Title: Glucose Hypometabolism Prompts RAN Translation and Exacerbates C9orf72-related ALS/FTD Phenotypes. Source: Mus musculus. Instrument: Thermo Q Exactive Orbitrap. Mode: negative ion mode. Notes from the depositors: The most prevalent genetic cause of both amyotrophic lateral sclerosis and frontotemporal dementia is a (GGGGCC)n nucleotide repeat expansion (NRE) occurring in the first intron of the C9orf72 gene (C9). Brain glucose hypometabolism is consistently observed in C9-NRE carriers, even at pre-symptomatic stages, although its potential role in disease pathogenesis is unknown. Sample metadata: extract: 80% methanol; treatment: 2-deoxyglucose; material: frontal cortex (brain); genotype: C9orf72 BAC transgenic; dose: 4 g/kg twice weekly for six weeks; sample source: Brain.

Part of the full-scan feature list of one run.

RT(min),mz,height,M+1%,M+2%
12.08,90.028,2.1e5,-,-
12.08,70.030,2.0e5,-,-
12.08,143.071,1.2e5,-,-
12.08,131.048,1.2e5,-,-
12.08,272.017,6.1e4,-,-
12.08,72.009,4.6e4,-,-
12.10,190.015,3.2e5,-,-
12.10,387.045,1.6e5,-,-
12.10,272.009,1.2e5,-,-
12.10,562.085,1.0e5,-,-
12.12,568.101,1.4e5,-,-
12.12,427.066,9.1e4,-,-
12.14,174.008,2.9e5,-,-
12.14,146.025,1.0e5,-,-
12.14,139.004,1.0e5,-,-
12.16,498.076,3.0e5,-,-
12.16,196.023,2.2e5,-,-
12.16,273.966,1.3e5,-,-
12.18,102.056,3.4e5,-,-
12.18,174.019,3.2e5,-,-
12.18,96.993,1.0e5,-,-
12.18,151.051,9.7e4,-,-
12.18,152.035,9.4e4,-,-
12.18,308.072,9.0e4,-,-
12.18,113.044,9.0e4,-,-
12.18,350.074,8.3e4,-,-
12.18,110.036,4.5e4,-,-
12.20,154.015,2.5e5,-,-
12.20,71.014,2.0e5,-,-
12.20,154.062,3.5e4,-,-
12.22,357.081,1.5e5,-,-
12.24,623.053,1.7e5,-,-
12.24,324.032,1.1e5,-,-
12.24,613.141,1.0e5,-,-
12.24,228.028,6.8e4,-,-
12.24,157.015,6.1e4,-,-
12.24,133.052,4.9e4,-,-
12.26,166.051,7.0e4,-,-
12.26,139.015,5.6e4,-,-
12.26,605.695,4.8e4,-,-
